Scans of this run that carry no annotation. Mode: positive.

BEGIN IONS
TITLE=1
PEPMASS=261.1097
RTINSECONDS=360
143.106 4
261.113 100
END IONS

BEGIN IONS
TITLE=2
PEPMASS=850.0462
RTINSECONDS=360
175.992 5
236.955 5
248.913 5
266.927 5
328.969 12
348.954 5
373.092 5
385.056 5
394.131 5
460.990 6
462.005 5
523.905 5
655.930 7
675.960 7
676.009 9
677.007 6
694.039 5
807.876 11
807.995 100
808.970 8
809.016 8
850.053 20
END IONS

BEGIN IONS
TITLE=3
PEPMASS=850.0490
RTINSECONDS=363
147.112 9
174.999 9
227.920 9
237.963 9
248.914 16
291.935 9
317.939 9
329.988 11
340.104 9
357.932 9
365.131 15
411.944 10
431.930 10
499.029 10
543.935 14
563.964 18
635.961 11
675.991 23
807.873 24
807.999 100
809.009 24
850.055 83
END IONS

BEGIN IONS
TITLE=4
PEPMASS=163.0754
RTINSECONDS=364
105.034 17
163.078 100
END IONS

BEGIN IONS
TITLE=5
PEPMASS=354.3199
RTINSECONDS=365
95.015 32
105.028 18
147.082 17
254.293 23
263.196 20
267.049 12
297.178 19
299.269 21
303.178 20
313.087 17
313.209 19
313.268 19
315.224 25
324.018 12
325.028 13
331.288 100
331.315 29
332.301 21
332.339 21
END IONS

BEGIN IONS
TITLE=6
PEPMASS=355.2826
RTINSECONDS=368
118.093 19
119.078 29
199.065 24
209.114 21
209.222 25
216.056 12
268.086 17
285.060 18
293.169 30
294.200 19
303.234 20
309.007 34
312.049 18
313.266 48
313.301 18
329.157 34
330.024 23
331.218 37
331.287 100
332.294 24
333.283 19
353.291 27
END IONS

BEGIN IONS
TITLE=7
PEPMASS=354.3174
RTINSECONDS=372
95.011 40
99.068 35
105.031 20
160.977 27
181.084 26
191.145 24
204.992 19
228.181 18
228.894 34
235.116 25
236.240 28
265.086 17
268.072 18
294.968 31
295.160 34
313.291 21
321.220 17
324.156 32
329.152 29
331.236 26
331.297 100
343.214 33
END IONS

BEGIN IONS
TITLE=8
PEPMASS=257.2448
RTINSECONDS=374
115.067 24
128.133 30
183.088 15
187.172 25
215.056 14
219.177 15
237.224 24
239.121 13
252.941 23
257.248 100
END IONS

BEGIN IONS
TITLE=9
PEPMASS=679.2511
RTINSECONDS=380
337.105 61
338.073 3
338.107 14
365.135 100
366.082 3
366.139 20
367.115 3
367.155 2
END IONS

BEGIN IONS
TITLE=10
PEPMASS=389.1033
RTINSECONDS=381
107.955 19
150.043 19
167.060 32
175.142 19
190.970 20
207.018 21
209.013 17
223.065 100
224.022 21
224.068 62
225.058 19
233.055 18
266.995 24
281.065 21
282.046 14
297.065 21
297.288 14
298.050 15
298.088 17
299.032 57
299.068 33
331.195 17
END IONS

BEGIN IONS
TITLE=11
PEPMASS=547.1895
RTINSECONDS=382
233.066 14
301.181 2
337.013 4
337.046 4
337.105 100
338.106 20
342.875 3
351.168 4
363.930 4
365.143 3
395.225 2
407.057 5
450.168 4
464.016 4
472.963 2
504.891 5
505.278 3
511.141 2
529.077 3
END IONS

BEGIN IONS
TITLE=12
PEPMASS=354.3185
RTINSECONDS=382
99.118 39
140.097 56
215.952 8
217.775 10
233.069 30
254.308 31
313.270 48
330.025 15
331.217 23
331.283 99
332.293 48
332.319 22
333.282 34
349.284 42
349.310 37
351.798 13
352.191 54
354.318 100
END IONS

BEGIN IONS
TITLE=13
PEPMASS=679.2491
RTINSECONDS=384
336.994 3
337.106 66
338.106 9
339.109 3
365.137 100
366.083 4
366.140 28
367.140 3
376.983 2
436.073 2
631.045 2
END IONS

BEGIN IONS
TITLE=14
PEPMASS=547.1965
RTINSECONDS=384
177.118 3
182.083 3
195.090 3
203.053 3
208.103 5
229.926 7
231.045 3
233.079 14
234.080 4
337.052 12
337.107 100
338.102 10
339.833 3
424.970 3
468.331 3
491.968 3
508.992 4
512.167 2
END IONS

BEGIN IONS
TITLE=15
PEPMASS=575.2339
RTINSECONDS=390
125.083 12
209.066 13
219.046 8
233.069 11
261.051 10
261.108 38
313.207 10
323.086 9
329.202 7
337.054 8
337.104 100
337.195 13
338.109 22
339.119 10
339.227 7
365.054 12
365.094 21
365.139 75
366.143 30
371.099 8
407.043 8
549.955 10
END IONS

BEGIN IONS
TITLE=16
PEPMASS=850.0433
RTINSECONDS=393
232.930 4
245.008 6
297.080 5
320.912 7
324.899 4
328.001 7
337.109 6
355.969 5
359.952 6
460.983 6
465.979 6
489.945 4
543.935 8
584.964 5
635.946 5
655.963 4
694.008 5
775.476 7
807.872 5
808.004 100
808.971 13
809.017 17
END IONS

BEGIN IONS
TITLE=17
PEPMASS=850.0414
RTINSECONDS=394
95.052 6
95.089 11
161.028 6
227.896 6
228.905 8
233.982 7
236.976 7
245.944 8
319.896 6
327.985 10
339.925 7
363.036 8
391.926 8
431.872 6
503.929 7
543.946 8
583.950 6
675.877 10
807.856 6
807.993 100
808.995 14
850.042 32
END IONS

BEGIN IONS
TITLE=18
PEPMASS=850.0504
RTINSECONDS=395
161.033 14
175.988 18
219.109 13
271.130 14
297.981 12
299.922 12
322.907 13
323.134 13
431.899 12
452.927 14
471.952 15
533.972 12
543.973 24
604.946 12
627.943 16
637.254 12
675.980 17
676.019 12
807.955 81
808.015 100
809.005 28
850.050 51
END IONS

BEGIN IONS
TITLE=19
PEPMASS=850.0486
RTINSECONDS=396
160.092 8
181.051 7
233.090 7
235.988 7
247.939 9
319.943 8
337.094 8
359.926 6
400.244 7
472.929 7
583.984 6
675.973 12
679.427 9
694.043 6
700.117 6
807.765 6
807.872 7
807.939 28
808.010 100
808.960 7
809.011 16
850.041 34
END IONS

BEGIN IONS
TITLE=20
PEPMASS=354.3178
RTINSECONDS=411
101.050 15
117.071 14
121.063 12
131.088 21
199.041 19
229.056 5
239.114 25
241.196 24
293.258 15
313.260 21
331.206 16
331.307 100
331.813 10
332.312 26
334.162 16
338.319 16
349.311 13
350.319 12
354.321 45
END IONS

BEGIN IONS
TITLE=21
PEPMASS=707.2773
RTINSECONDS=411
184.073 4
269.017 3
311.820 3
330.249 5
336.097 5
337.113 12
338.081 6
338.106 5
365.138 100
365.191 5
366.114 11
366.149 14
367.141 14
369.210 4
391.180 3
392.015 4
409.063 4
410.068 4
487.087 4
504.989 3
506.874 4
513.116 5
END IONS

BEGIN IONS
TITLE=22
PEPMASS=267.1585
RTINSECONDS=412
141.118 100
261.107 59
END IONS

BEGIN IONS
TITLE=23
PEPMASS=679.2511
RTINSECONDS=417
337.106 57
338.111 12
365.046 5
365.135 100
366.136 24
367.124 3
END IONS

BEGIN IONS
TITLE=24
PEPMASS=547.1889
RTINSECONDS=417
113.096 7
163.033 5
233.042 4
233.084 12
306.009 8
311.057 7
336.905 6
336.939 4
337.109 100
337.972 3
338.109 42
340.395 3
365.118 6
374.417 3
475.899 5
499.058 4
507.021 5
509.324 4
510.550 3
529.259 4
544.973 5
END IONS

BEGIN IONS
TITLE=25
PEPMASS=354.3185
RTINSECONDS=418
85.047 14
97.014 12
113.046 14
113.064 13
165.096 9
167.087 12
225.201 11
238.946 16
267.149 9
277.119 12
284.252 13
296.287 12
298.077 21
299.197 15
303.194 13
314.291 12
331.296 100
332.303 9
335.196 11
351.310 18
352.205 8
352.253 11
END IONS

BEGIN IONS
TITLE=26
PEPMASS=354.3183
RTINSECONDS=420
79.966 3
96.012 19
111.117 12
147.087 13
187.140 10
195.964 13
247.059 7
285.254 13
313.256 10
313.293 9
313.906 13
314.273 6
329.292 7
331.180 9
331.225 8
331.250 9
331.300 64
332.295 32
350.325 13
352.225 16
354.320 100
END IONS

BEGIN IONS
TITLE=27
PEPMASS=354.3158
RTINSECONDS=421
90.044 28
95.015 20
97.096 10
99.065 15
113.075 39
143.090 19
147.091 27
191.006 21
209.157 19
234.989 18
243.182 8
295.287 21
297.003 27
313.278 25
314.244 16
314.280 18
319.036 18
331.234 56
331.311 100
332.249 13
332.304 51
349.305 18
END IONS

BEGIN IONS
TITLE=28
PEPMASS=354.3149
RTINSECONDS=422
93.016 54
95.021 52
117.073 46
200.915 46
228.011 44
270.195 40
280.976 17
313.062 20
313.285 20
325.056 41
331.287 100
332.303 87
338.199 41
350.307 21
352.329 38
END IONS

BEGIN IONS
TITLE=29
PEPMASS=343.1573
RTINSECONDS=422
105.037 15
113.092 5
162.965 2
163.011 4
163.075 100
164.080 12
279.218 2
284.023 2
341.274 4
END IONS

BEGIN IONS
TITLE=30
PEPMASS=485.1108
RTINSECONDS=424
163.072 8
179.019 7
231.135 10
267.246 11
273.095 12
294.025 6
314.961 7
315.857 5
370.970 9
399.259 9
418.267 5
435.264 2
450.132 5
485.113 100
END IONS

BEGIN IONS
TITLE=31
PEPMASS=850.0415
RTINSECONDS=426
232.912 8
255.983 9
286.140 12
299.062 13
320.923 9
322.941 9
328.949 9
361.876 9
365.072 10
391.194 9
429.956 10
432.932 11
451.923 9
543.955 14
563.949 20
640.012 11
655.969 12
675.979 16
791.510 10
807.929 31
807.998 100
809.024 26
END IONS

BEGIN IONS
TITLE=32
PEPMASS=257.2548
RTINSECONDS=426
101.999 36
139.118 51
213.024 43
223.124 14
257.255 100
END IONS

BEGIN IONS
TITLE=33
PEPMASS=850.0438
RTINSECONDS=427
176.133 12
237.911 10
292.923 9
321.267 9
355.271 14
359.923 11
385.109 10
391.936 13
406.962 9
421.103 9
452.016 11
498.081 15
563.959 12
583.963 12
655.957 12
675.953 12
675.988 9
807.885 26
807.986 100
808.920 9
808.989 31
850.033 55
END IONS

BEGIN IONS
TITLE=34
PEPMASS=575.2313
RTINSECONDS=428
95.081 19
150.979 13
234.069 10
261.098 87
262.080 21
286.895 15
321.226 12
337.008 11
337.047 27
337.106 94
338.086 17
365.082 21
365.135 100
366.122 24
366.165 18
367.110 13
367.139 46
368.199 12
399.086 14
540.193 13
561.401 11
571.527 13
END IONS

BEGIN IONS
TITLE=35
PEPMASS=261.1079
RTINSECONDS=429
260.096 4
261.054 5
261.109 100
261.142 12
END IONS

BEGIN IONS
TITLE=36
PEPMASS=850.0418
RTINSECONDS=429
175.978 8
204.074 7
229.890 8
279.934 6
317.936 8
319.849 6
348.936 8
365.089 8
411.943 8
460.991 6
471.927 6
503.956 6
542.939 8
543.944 7
584.872 6
655.979 9
675.723 8
675.985 14
807.891 10
807.999 100
809.030 8
850.050 42
END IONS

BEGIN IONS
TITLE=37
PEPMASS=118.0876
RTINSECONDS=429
118.066 39
118.087 100
END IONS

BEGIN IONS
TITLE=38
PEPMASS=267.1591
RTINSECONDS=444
99.118 100
249.150 62
265.279 23
END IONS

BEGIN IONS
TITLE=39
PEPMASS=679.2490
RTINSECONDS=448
337.104 53
338.106 9
365.133 100
366.134 28
367.142 5
END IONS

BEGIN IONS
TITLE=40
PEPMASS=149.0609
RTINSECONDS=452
105.021 11
149.059 100
END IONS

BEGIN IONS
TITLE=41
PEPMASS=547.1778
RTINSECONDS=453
166.887 2
233.057 13
233.078 15
307.160 4
324.158 6
336.971 3
337.019 8
337.108 100
337.159 5
338.066 11
338.107 15
339.068 3
362.743 2
365.094 4
366.084 4
367.204 3
391.086 4
438.799 7
453.958 4
544.381 5
END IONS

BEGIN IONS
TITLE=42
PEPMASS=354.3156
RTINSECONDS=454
95.019 14
96.014 17
117.077 25
125.070 17
131.095 34
147.083 12
213.110 12
217.067 8
238.013 6
245.217 9
264.984 10
295.282 8
303.262 10
311.271 17
313.286 28
329.100 10
331.294 100
332.300 24
333.296 19
348.163 12
349.321 18
354.312 66
END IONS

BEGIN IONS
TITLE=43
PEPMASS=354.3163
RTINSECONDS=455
77.011 16
94.997 15
95.018 18
96.010 14
105.040 13
115.063 13
125.136 13
131.077 11
149.091 11
167.113 17
257.238 11
265.264 13
295.279 12
313.137 12
313.286 56
321.852 14
331.222 13
331.271 66
331.299 100
332.298 36
337.268 12
349.313 13
END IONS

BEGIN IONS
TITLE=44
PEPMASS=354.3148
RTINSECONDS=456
93.038 9
107.011 8
107.058 11
117.074 7
131.090 7
133.071 14
147.087 13
189.155 8
280.227 7
295.290 11
297.267 8
304.272 8
313.251 7
313.297 18
331.264 11
331.308 100
332.312 31
333.290 14
336.304 7
349.321 9
352.210 11
354.319 35
END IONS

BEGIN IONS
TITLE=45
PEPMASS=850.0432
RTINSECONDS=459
171.101 12
205.096 12
220.109 14
227.910 17
247.219 12
299.926 13
319.945 23
320.894 13
337.112 12
350.007 12
380.043 16
429.927 14
481.976 14
503.828 12
523.986 19
528.961 15
543.923 17
675.986 17
807.886 24
807.986 100
809.018 24
850.047 45
END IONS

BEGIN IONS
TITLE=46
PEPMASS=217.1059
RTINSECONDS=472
105.025 22
169.918 8
192.929 10
194.170 10
217.105 100
END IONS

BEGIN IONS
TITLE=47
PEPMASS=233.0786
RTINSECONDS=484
163.025 3
214.917 1
233.079 100
END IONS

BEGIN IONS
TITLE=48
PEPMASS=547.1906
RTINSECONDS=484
132.101 7
192.941 11
212.998 5
232.017 3
233.068 7
235.073 5
259.060 8
290.185 5
331.308 11
332.329 4
337.104 100
338.105 19
339.074 7
339.172 5
339.808 4
366.107 5
493.269 4
527.879 4
END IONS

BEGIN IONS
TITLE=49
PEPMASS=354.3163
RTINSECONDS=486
75.027 10
79.025 7
95.018 15
99.033 11
99.062 13
105.035 7
117.064 12
127.098 11
153.113 9
161.098 7
235.090 7
285.275 9
313.174 10
313.256 13
313.292 31
314.298 8
331.238 15
331.268 27
331.300 100
332.271 8
332.302 26
349.296 9
END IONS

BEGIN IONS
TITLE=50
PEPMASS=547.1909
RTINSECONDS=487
203.069 13
231.051 12
233.071 20
248.929 14
250.178 8
254.000 11
337.026 6
337.109 100
338.027 9
338.109 40
366.137 10
473.077 8
520.849 9
527.092 8
527.877 10
527.975 13
545.039 9
545.458 14
END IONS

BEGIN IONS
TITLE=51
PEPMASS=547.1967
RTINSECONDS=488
128.107 17
197.189 10
230.919 6
233.084 24
233.162 4
233.869 4
234.065 9
267.164 16
273.888 7
337.026 9
337.050 9
337.100 100
338.082 11
338.119 17
339.099 3
429.802 4
433.856 10
500.170 7
512.066 5
END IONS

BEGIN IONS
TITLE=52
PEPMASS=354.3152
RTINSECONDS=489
95.021 7
99.063 11
111.061 8
117.077 7
122.068 10
131.090 7
135.085 6
166.088 6
169.085 5
189.161 10
233.074 5
313.298 18
314.284 7
316.189 5
325.023 5
328.985 5
331.299 100
332.244 8
332.306 21
335.301 5
349.320 14
354.318 87
END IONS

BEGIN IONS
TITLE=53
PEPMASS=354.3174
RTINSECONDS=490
99.050 21
99.065 12
107.058 13
117.074 15
131.068 23
131.100 23
145.108 27
147.084 22
155.178 15
162.100 13
168.873 14
294.272 21
313.278 30
314.277 33
331.120 16
331.255 20
331.310 100
332.266 9
332.310 31
333.323 17
336.301 17
354.314 65
END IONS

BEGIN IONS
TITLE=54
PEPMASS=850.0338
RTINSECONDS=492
201.120 11
230.922 10
236.943 10
245.946 12
299.937 10
317.210 9
330.127 11
337.092 22
348.956 12
359.924 10
390.141 10
543.965 10
583.972 12
635.903 10
675.995 12
677.001 12
807.833 12
807.884 16
808.003 100
808.953 11
809.002 17
809.064 10
END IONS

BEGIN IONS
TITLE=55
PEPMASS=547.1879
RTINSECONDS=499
229.151 10
233.076 9
250.187 11
305.125 9
305.183 12
307.156 11
336.921 7
337.027 7
337.105 100
338.113 8
339.086 10
339.127 9
361.294 12
405.022 4
445.215 9
496.028 5
503.272 6
545.368 7
END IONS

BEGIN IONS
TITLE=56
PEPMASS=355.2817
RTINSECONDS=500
147.051 8
147.083 7
153.168 7
229.159 7
261.231 6
292.203 5
308.872 2
311.286 8
313.292 8
314.281 4
317.206 8
332.308 12
337.160 4
337.224 7
355.279 100
END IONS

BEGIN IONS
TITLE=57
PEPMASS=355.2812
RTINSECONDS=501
90.044 15
169.029 65
179.106 31
184.069 66
188.033 91
261.767 14
283.009 56
331.224 56
331.313 100
332.927 66
348.867 25
350.327 45
END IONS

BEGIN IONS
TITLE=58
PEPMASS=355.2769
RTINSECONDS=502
93.072 65
149.053 69
190.992 39
224.049 45
285.800 38
299.146 88
311.811 31
311.991 61
313.032 42
313.083 35
313.293 100
313.345 14
314.170 18
317.145 66
331.301 45
332.310 40
353.190 45
353.214 58
END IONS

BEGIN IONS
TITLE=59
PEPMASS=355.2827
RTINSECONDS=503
184.076 11
287.822 13
307.089 9
311.318 12
331.268 9
331.300 7
353.274 22
355.278 100
END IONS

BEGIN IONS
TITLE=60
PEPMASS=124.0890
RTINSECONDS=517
95.076 19
124.089 100
END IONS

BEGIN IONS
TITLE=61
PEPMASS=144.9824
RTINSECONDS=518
116.926 4
118.972 15
121.949 11
121.970 18
131.965 7
144.981 100
END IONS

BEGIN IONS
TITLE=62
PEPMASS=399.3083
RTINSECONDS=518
229.968 16
269.872 14
314.973 19
333.834 15
337.074 10
338.107 7
351.776 23
361.165 7
379.322 9
381.322 10
397.250 12
399.306 100
END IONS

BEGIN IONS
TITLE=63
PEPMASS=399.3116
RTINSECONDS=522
175.031 13
184.893 4
188.129 8
199.029 8
238.013 7
270.892 10
303.119 10
339.320 5
355.178 8
357.267 4
379.347 9
399.310 100
END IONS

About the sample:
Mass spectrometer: maXis
Study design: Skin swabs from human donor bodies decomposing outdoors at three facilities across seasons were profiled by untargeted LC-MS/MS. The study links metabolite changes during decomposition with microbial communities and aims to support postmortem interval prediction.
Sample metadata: run type: pooled QC; method: reverse phase C18, positive ESI, maXis II
Study: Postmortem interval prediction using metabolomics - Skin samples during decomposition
